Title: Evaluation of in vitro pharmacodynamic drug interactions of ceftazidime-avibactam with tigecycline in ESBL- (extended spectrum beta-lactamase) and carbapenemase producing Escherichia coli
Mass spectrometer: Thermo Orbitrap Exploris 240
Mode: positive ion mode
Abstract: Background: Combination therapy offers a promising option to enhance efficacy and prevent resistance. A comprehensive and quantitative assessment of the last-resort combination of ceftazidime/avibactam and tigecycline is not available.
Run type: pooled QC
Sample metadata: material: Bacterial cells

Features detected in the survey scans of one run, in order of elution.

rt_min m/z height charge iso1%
6.05 72.0794 7.2e5 - -
6.05 606.3157 6.2e5 - -
6.05 174.1316 5.5e5 - -
6.07 655.3143 2.8e6 1 31
6.07 150.0541 1.5e6 - -
6.07 628.2999 7.0e5 1 31
6.07 350.1609 6.8e5 - -
6.09 150.0544 2.3e6 - -
6.09 575.3215 1.7e6 1 32
6.09 677.2962 1.3e6 1 28
6.09 693.2703 6.2e5 - -
6.10 520.2793 5.5e6 1 27
6.10 344.1038 3.8e6 1 10
6.10 150.0613 2.8e6 1 18
6.10 328.1298 2.3e6 1 13
6.10 532.2794 2.2e6 1 26
6.10 138.0548 1.5e6 - -
6.10 265.1545 1.4e6 - -
6.10 667.3769 1.3e6 1 38
6.10 286.1631 1.3e6 - -
6.10 72.0806 1.2e6 - -
6.10 657.3242 1.2e6 1 36
6.10 531.2953 1.2e6 1 25
6.10 151.0552 1.0e6 - -
6.10 611.2882 1.0e6 - -
6.10 157.0969 9.4e5 - -
6.10 633.2701 6.6e5 1 37
6.10 150.0630 6.5e5 - -
6.10 445.2652 5.4e5 - -
6.10 133.0281 5.1e5 - -
6.12 591.3163 5.6e6 1 33
6.12 378.2020 3.7e6 1 19
6.12 61.0105 2.6e6 - -
6.12 151.0575 2.2e6 - -
6.12 508.2796 1.1e6 - -
6.12 519.2554 8.5e5 1 27
6.12 613.2982 7.3e5 1 40
6.12 401.2221 5.2e5 - -
6.12 74.0599 5.1e5 - -
6.13 330.2020 4.6e6 1 15
